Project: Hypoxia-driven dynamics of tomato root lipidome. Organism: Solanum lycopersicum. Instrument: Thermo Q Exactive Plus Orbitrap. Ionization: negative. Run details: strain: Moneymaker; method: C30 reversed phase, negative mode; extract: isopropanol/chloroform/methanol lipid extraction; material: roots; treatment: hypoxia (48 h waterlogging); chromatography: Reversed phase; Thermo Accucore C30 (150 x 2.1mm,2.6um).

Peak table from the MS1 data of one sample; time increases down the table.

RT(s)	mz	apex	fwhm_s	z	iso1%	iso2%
1953	527.4668	1.0e5	133	-	-	-
1956	112.9804	3.4e5	47	-	-	-
1958	207.8363	2.0e5	440	-	-	-
1958	169.0497	6.2e4	407	-	-	-
1961	113.0232	2.9e5	60	-	-	-
1961	407.1690	2.3e5	467	-	-	-
1962	459.8865	1.0e5	273	-	-	-
1964	145.0495	4.0e5	47	-	-	-
1964	152.9948	6.2e4	78	-	-	-
1966	176.9124	1.6e5	6	-	-	-
1972	112.9973	9.0e4	36	-	-	-
1972	112.9725	6.2e4	29	-	-	-
1975	158.8921	7.2e4	13	-	-	-
1979	112.9803	2.9e5	54	-	-	-
1985	176.9125	1.5e5	10	-	-	-
1990	127.0388	1.0e5	699	-	-	-
1995	132.9223	6.0e5	15	-	-	-
1997	158.8922	8.7e4	62	-	-	-
1998	112.9456	2.2e5	15	-	-	-
1998	176.9124	1.4e5	10	-	-	-
1998	112.0028	6.3e4	281	-	-	-
2001	354.2159	8.0e4	297	-	-	-
2006	555.4982	8.7e4	44	-	-	-
2008	132.9223	5.9e5	21	-	-	-
2008	112.9799	3.0e5	6	-	-	-
2008	112.9977	8.2e4	62	-	-	-
2010	112.9907	7.5e4	140	-	-	-
2014	209.8333	7.5e4	164	-	-	-
2014	159.1017	6.0e4	187	-	-	-
2026	176.9125	2.0e5	10	-	-	-
2027	113.0236	2.7e5	21	-	-	-
2032	408.1724	6.0e4	214	-	-	-
2035	112.9802	3.1e5	39	-	-	-
2042	112.9804	3.1e5	37	-	-	-
2044	112.9445	2.0e5	8	-	-	-
2048	113.0245	1.5e5	10	-	-	-
2050	112.9883	3.1e5	558	-	-	-
2050	112.9455	2.2e5	16	-	-	-
2052	473.1827	1.4e5	492	-	-	-
2052	112.9976	8.0e4	50	-	-	-
2055	156.9800	1.1e5	47	-	-	-
2055	158.8921	1.0e5	29	-	-	-
2060	183.0655	6.9e4	523	-	-	-
2061	179.0553	6.0e4	193	-	-	-
2063	112.9802	3.0e5	54	-	-	-
2065	103.0387	2.6e5	856	-	-	-
2070	113.0231	2.8e5	10	-	-	-
2071	112.9875	3.2e5	360	-	-	-
2074	112.9446	2.3e5	37	-	-	-
2074	176.9125	1.0e5	8	-	-	-
2076	113.0246	1.4e5	15	-	-	-
2086	453.2261	6.3e4	362	-	-	-
2091	113.0245	1.4e5	21	-	-	-
2096	112.9802	3.3e5	63	-	-	-
2096	112.9976	8.7e4	23	-	-	-
2104	113.0232	2.8e5	19	-	-	-
2109	132.9223	5.6e5	24	-	-	-
2112	249.9781	3.3e5	501	-	-	-
2112	112.9975	8.2e4	28	-	-	-
2112	158.8921	8.0e4	16	-	-	-
2120	112.9456	2.1e5	11	-	-	-
2120	413.8967	1.2e5	433	-	-	-
2122	158.8920	1.1e5	6	-	-	-
2128	158.8921	9.2e4	13	-	-	-
2128	112.9908	8.7e4	70	-	-	-
2130	483.2117	1.5e5	440	-	-	-
2136	138.0185	4.3e5	45	-	-	-
2138	132.9223	5.4e5	31	-	-	-
2139	355.0738	6.4e4	265	-	-	-
2141	158.8921	9.6e4	15	-	-	-
2146	112.9448	2.2e5	26	-	-	-
2148	112.9805	3.2e5	26	-	-	-
2151	113.0233	2.9e5	26	-	-	-
2154	112.9804	3.2e5	26	-	-	-
2154	112.9895	1.4e5	403	-	-	-
2154	112.9721	7.4e4	6	-	-	-
2154	137.0345	6.4e4	406	-	-	-
2156	158.8921	1.1e5	8	-	-	-
2157	132.9222	5.1e5	10	-	-	-
2159	138.0185	4.2e5	36	-	-	-
2165	112.9803	2.9e5	32	-	-	-
2170	112.9977	8.0e4	15	-	-	-
2172	112.9455	2.3e5	16	-	-	-
2172	500.2017	8.3e4	242	1	32	-
2175	158.8921	1.0e5	15	-	-	-
2177	176.9124	9.0e4	8	-	-	-
2185	112.9804	3.1e5	36	-	-	-
2188	158.8920	1.0e5	8	-	-	-
2188	112.9972	9.6e4	26	-	-	-
2190	345.9093	7.9e4	127	-	-	-
2190	141.0182	7.0e4	167	-	-	-
2196	145.0495	4.4e5	174	-	-	-
2199	138.0185	4.2e5	117	-	-	-
2199	112.9804	3.1e5	47	-	-	-
2203	158.8921	9.9e4	34	-	-	-
2214	100.9447	6.7e4	414	-	-	-
2221	112.9975	9.4e4	10	-	-	-
2222	112.9808	3.2e5	34	-	-	-
2224	132.9223	5.0e5	47	-	-	-
2224	112.9809	2.9e5	10	-	-	-
2225	497.2524	6.3e4	308	-	-	-
2227	112.9976	8.6e4	8	-	-	-
2245	113.0230	2.6e5	13	-	-	-
2248	112.9977	8.5e4	10	-	-	-
2250	112.9444	2.2e5	31	-	-	-
2256	112.9803	3.2e5	18	-	-	-
2258	158.8921	1.1e5	10	-	-	-
2264	112.9808	2.5e5	7	-	-	-
2266	158.8921	1.2e5	13	-	-	-
2269	112.9459	1.9e5	6	-	-	-
2271	112.9810	2.9e5	28	-	-	-
2271	112.9977	8.9e4	23	-	-	-
2271	112.9721	6.3e4	34	-	-	-
2272	113.0233	2.9e5	28	-	-	-
2274	132.9223	4.8e5	32	-	-	-
2274	201.0763	7.9e4	499	-	-	-
2277	112.9908	7.5e4	174	-	-	-
2279	314.0973	9.6e4	347	-	-	-
2281	384.9355	4.6e5	404	-	-	-
2281	207.1385	3.1e5	627	-	-	-
2281	553.2052	1.1e5	315	-	-	-
2282	496.1892	7.8e4	131	-	-	-
2284	176.9125	8.0e4	13	-	-	-
2289	158.8921	1.0e5	26	-	-	-
2295	112.9801	3.3e5	49	-	-	-
2295	113.0245	1.8e5	49	-	-	-
2297	112.9455	2.2e5	19	-	-	-
2297	119.1065	1.5e5	652	-	-	-
2300	438.2095	2.7e5	450	-	-	-
2300	113.0232	2.6e5	15	-	-	-
2300	187.9411	1.3e5	35	-	-	-
2302	597.1890	3.2e5	364	1	34	-
2302	114.9885	2.5e5	480	-	-	-
2302	102.9553	8.3e4	216	-	-	-
2303	230.9314	5.9e5	16	-	-	-
2303	238.9321	4.3e5	16	-	-	-
2303	204.9399	4.2e5	284	-	-	-
2303	232.9298	3.3e5	18	-	-	-
2303	235.9309	3.3e5	10	-	-	-
2303	198.9412	3.0e5	138	-	-	-
2303	202.9391	2.6e5	312	-	-	-
2303	201.9403	2.6e5	297	-	-	-
2303	164.8945	2.0e5	31	-	-	-
2303	203.9404	1.5e5	203	-	-	-
2303	127.0364	1.4e5	10	-	-	-
2303	520.9103	1.4e5	41	-	-	-
2303	200.9395	1.3e5	342	-	-	-
2303	206.9420	1.3e5	325	-	-	-
2303	303.9135	9.7e4	8	-	-	-
2303	583.1370	9.6e4	6	-	-	-
2303	157.0107	9.4e4	8	-	-	-
2303	178.8876	8.3e4	16	-	-	-
2305	114.9327	4.2e5	5	-	-	-
2305	264.9346	3.6e5	8	-	-	-
2305	195.9915	3.4e5	8	-	-	-
2305	452.9230	2.6e5	6	-	-	-
2305	332.9222	2.3e5	5	-	-	-
2305	196.9464	1.8e5	5	-	-	-
2305	400.9094	1.5e5	5	-	-	-
2305	328.9040	1.3e5	6	-	-	-
2305	130.9564	9.2e4	10	-	-	-
2305	164.9466	8.8e4	5	-	-	-
2305	397.8892	7.8e4	10	-	-	-
2307	157.9000	3.8e5	8	-	-	-
2307	260.9164	2.7e5	8	-	-	-
2307	261.9142	2.1e5	14	-	-	-
2307	134.9204	1.7e5	5	-	-	-
2307	129.9745	1.1e5	19	-	-	-
2307	262.9119	1.0e5	13	-	-	-
2307	173.8950	8.9e4	8	-	-	-
2307	111.0075	6.2e4	13	-	-	-
2308	146.9206	4.5e5	14	-	-	-
2308	176.9124	2.9e5	8	-	-	-
2308	118.9351	2.9e5	16	-	-	-
2308	280.8985	2.6e5	6	-	-	-
2308	328.8314	2.5e5	5	-	-	-
2308	328.8103	2.1e5	6	-	-	-
2308	115.9236	2.0e5	37	-	-	-
2308	128.9273	1.9e5	30	-	-	-
2308	161.9176	1.8e5	11	-	-	-
2308	226.9624	1.5e5	8	-	-	-
2308	159.9820	8.5e4	14	-	-	-
2308	144.9587	6.5e4	27	-	-	-
2308	229.9057	6.5e4	10	-	-	-
2308	142.9795	6.1e4	16	-	-	-
2308	100.9357	5.9e4	14	-	-	-
2310	130.9278	5.7e5	22	-	-	-
2310	131.9145	5.6e5	13	1	12	-
2310	275.8957	3.2e5	8	-	-	-
2310	198.8638	3.2e5	27	-	-	-
2310	260.8992	3.1e5	18	-	-	-
2310	213.9103	2.6e5	16	-	-	-
2310	217.8536	1.7e5	21	-	-	-
2310	160.9782	1.5e5	27	-	-	-
2310	115.9227	1.5e5	26	-	-	-
2310	115.8780	1.4e5	11	-	-	-
2310	210.9159	1.3e5	21	-	-	-
2310	415.8815	1.3e5	10	1	26	-
2310	150.8885	1.2e5	13	-	-	-
2310	115.9405	1.2e5	14	-	-	-
2310	335.9125	1.1e5	27	-	-	-
2310	371.8860	9.2e4	11	-	-	-
2310	248.8258	7.2e4	24	-	-	-
2310	158.9080	6.7e4	11	-	-	-
2310	401.8811	6.1e4	10	-	-	-
2311	190.8877	5.9e5	24	-	-	-
2311	330.8571	5.1e5	14	1	11	71
2311	188.8871	3.8e5	26	-	-	-
2311	159.8929	3.0e5	99	-	-	-
2311	192.8897	2.5e5	24	-	-	-
2311	189.8883	2.3e5	24	-	-	-
2311	246.8237	2.2e5	11	-	-	-
2311	235.0848	1.9e5	21	-	-	-
2311	115.9151	1.8e5	21	-	-	-
2311	202.8568	1.7e5	18	-	-	-
2311	116.9236	1.6e5	8	-	-	-
2311	197.8559	1.6e5	16	-	-	-
2311	243.8241	1.4e5	13	-	-	-
2311	240.8251	1.1e5	11	-	-	-
2311	214.8589	9.5e4	8	-	-	-
2311	237.0804	8.3e4	24	-	-	-
2311	222.0305	8.2e4	18	-	-	-
2311	146.8975	8.2e4	11	-	-	-
2311	245.8241	7.8e4	11	-	-	-
2311	351.9073	7.4e4	11	-	-	-
2311	229.8537	7.3e4	14	-	-	-
2311	119.0337	6.8e4	32	-	-	-
2311	112.9978	6.8e4	24	-	-	-
2311	159.0395	6.2e4	21	-	-	-
2311	174.9332	6.1e4	14	-	-	-
2311	304.8657	6.1e4	8	-	-	-
2313	224.8799	5.7e5	26	-	-	-
2313	218.8775	5.7e5	26	-	-	-
2313	256.9064	5.3e5	26	-	-	-
2313	293.1762	4.8e5	14	1	19	-
2313	187.8881	4.4e5	24	-	-	-
2313	335.8562	4.4e5	11	-	-	-
2313	160.8917	2.9e5	48	-	-	-
2313	244.8487	2.9e5	35	-	-	-
2313	144.0655	2.9e5	13	-	-	-
2313	228.8535	2.7e5	18	-	-	-
2313	186.8873	2.2e5	24	-	-	-
2313	161.8931	2.0e5	22	-	-	-
2313	102.9306	2.0e5	21	-	-	-
2313	158.8921	1.7e5	11	-	-	-
2313	358.8263	1.0e5	16	-	-	-
2313	234.8197	9.7e4	13	-	-	-
2313	158.9677	9.0e4	37	-	-	-
2313	260.8438	8.1e4	11	-	-	-
2313	214.9089	7.4e4	19	-	-	-
2313	210.8483	6.5e4	10	-	-	-
2313	307.8810	6.3e4	14	-	-	-
2313	300.7844	6.1e4	18	-	-	-
2315	162.8925	4.0e5	151	-	-	-
2315	184.8890	3.8e5	29	-	-	-
2315	156.8939	3.0e5	63	-	-	-
2315	134.9206	2.9e5	52	-	-	-
2315	236.0827	2.4e5	14	-	-	-
2315	117.9238	2.2e5	53	-	-	-
2315	244.8230	1.3e5	11	-	-	-
2315	144.9284	1.2e5	18	-	-	-
2315	106.9171	1.1e5	149	-	-	-
2315	143.8979	7.2e4	16	-	-	-
2315	115.9133	6.7e4	21	-	-	-
2316	147.9201	4.8e5	76	-	-	-
2316	148.9379	1.8e5	11	-	-	-
2316	115.8794	1.0e5	33	-	-	-
2316	161.8847	7.8e4	22	-	-	-
2316	299.7765	7.7e4	27	-	-	-
2316	229.9370	7.1e4	27	-	-	-
2316	194.8827	7.0e4	29	-	-	-
2316	191.8831	6.9e4	13	-	-	-
2316	193.0274	6.9e4	47	-	-	-
2316	116.8869	6.7e4	16	-	-	-
2316	196.8783	6.1e4	18	-	-	-
2316	198.8847	6.0e4	17	-	-	-
2318	115.9600	1.4e5	21	-	-	-
2318	362.8757	1.3e5	53	-	-	-
2318	112.9978	8.9e4	13	-	-	-
2318	144.9790	8.4e4	38	-	-	-
2318	132.9274	6.2e4	38	-	-	-
2318	140.8988	6.0e4	27	-	-	-
2321	144.9173	1.1e5	6	-	-	-
2321	245.8488	6.3e4	24	-	-	-
2323	193.9308	1.3e5	30	-	-	-
2323	307.9045	8.5e4	29	-	-	-
2323	199.8825	7.9e4	22	-	-	-
2323	390.8708	7.0e4	32	-	-	-
2324	148.9379	1.7e5	11	-	-	-
2330	100.9246	5.3e5	10	-	-	-
2330	130.9278	3.7e5	39	-	-	-
2330	190.9277	1.1e5	30	-	-	-
2330	144.8648	7.6e4	36	-	-	-
2330	107.9250	6.3e4	27	-	-	-
2334	101.9400	1.8e5	50	-	-	-
2340	158.8921	9.8e4	11	-	-	-
2340	116.9237	9.3e4	12	-	-	-
2340	127.0389	8.5e4	25	-	-	-
2342	100.9246	4.5e5	23	-	-	-
2343	103.9299	5.9e4	55	-	-	-
2345	148.9379	1.7e5	43	-	-	-
2345	112.9978	6.5e4	6	-	-	-
2346	144.9283	1.0e5	29	-	-	-
2347	158.8921	8.0e4	13	-	-	-
2350	146.9221	5.8e5	18	-	-	-
2355	115.9150	1.3e5	21	-	-	-
2357	117.9178	6.1e5	14	-	-	-
2358	193.9307	1.1e5	27	-	-	-
2358	115.9251	7.2e4	32	-	-	-
2360	116.9238	9.6e4	41	-	-	-
2361	113.0232	1.1e5	13	-	-	-
2361	158.8921	9.4e4	12	-	-	-
2363	117.9178	6.1e5	12	-	-	-
2363	189.9306	7.0e4	58	-	-	-
2363	112.9978	6.4e4	30	-	-	-
2364	146.9220	5.6e5	6	-	-	-
2367	127.0389	8.1e4	54	-	-	-
2371	115.9150	1.3e5	18	-	-	-
2373	117.9178	5.8e5	6	-	-	-
2373	193.9308	1.1e5	24	-	-	-
2373	158.8921	8.7e4	10	-	-	-
2376	144.9176	9.2e4	29	-	-	-
2376	115.8796	8.5e4	10	-	-	-
2376	144.9806	5.9e4	10	-	-	-
2379	115.9609	9.4e4	14	-	-	-
2380	117.9178	5.5e5	33	-	-	-
2380	144.9164	1.1e5	52	-	-	-
2380	158.8921	6.9e4	5	-	-	-
2382	130.9278	3.3e5	27	-	-	-
2382	148.9379	1.4e5	14	-	-	-
2384	145.0495	3.5e5	11	-	-	-
2384	115.9246	1.2e5	18	-	-	-
2384	115.9151	1.1e5	26	-	-	-
2393	100.9245	4.5e5	11	-	-	-
2393	144.9175	8.5e4	16	-	-	-
2393	116.9236	8.3e4	20	-	-	-
2395	148.9379	1.5e5	6	-	-	-
2400	115.9151	1.2e5	13	-	-	-
2403	130.9278	3.2e5	14	-	-	-
2404	116.9237	8.8e4	23	-	-	-
2407	146.9221	5.9e5	25	-	-	-
2408	193.9308	9.4e4	27	-	-	-
2411	128.9273	1.2e5	37	-	-	-
2412	146.9221	5.5e5	8	-	-	-
2413	115.9150	1.2e5	11	-	-	-
2415	100.9246	4.3e5	27	-	-	-
2416	118.9314	9.7e4	22	-	-	-
2417	117.9178	5.5e5	10	-	-	-
2418	118.9258	2.3e5	6	-	-	-
2418	115.9155	1.2e5	10	-	-	-
2420	139.0025	7.3e4	23	-	-	-
2421	127.0389	8.0e4	30	-	-	-
2421	116.9324	6.0e4	7	-	-	-
2423	115.9152	1.3e5	13	-	-	-
2425	114.9328	5.4e5	41	-	-	-
2425	130.9278	3.1e5	22	-	-	-
2425	128.9273	1.3e5	35	-	-	-
2425	116.9238	9.0e4	12	-	-	-
2427	117.9178	6.0e5	9	-	-	-
2427	146.9221	5.9e5	18	-	-	-
2431	117.9178	5.8e5	23	-	-	-
2431	117.9239	1.9e5	79	-	-	-
2432	116.9231	7.8e4	19	-	-	-
2436	100.9246	4.6e5	17	-	-	-
2436	145.0495	4.2e5	57	-	-	-
2436	293.1761	3.1e5	4	1	20	-
2438	146.9221	5.2e5	12	-	-	-
2438	144.9784	6.1e4	11	-	-	-
2439	130.9277	3.2e5	9	-	-	-
2439	193.9308	1.0e5	32	-	-	-
2439	144.9167	9.1e4	13	-	-	-
2440	144.9169	8.2e4	13	-	-	-
2442	127.0389	7.5e4	16	-	-	-
2445	130.9278	3.1e5	10	-	-	-
2448	115.8796	7.7e4	15	-	-	-
2448	144.8658	6.8e4	37	-	-	-
2451	113.0233	1.0e5	7	-	-	-
2458	119.9238	1.1e5	4	-	-	-
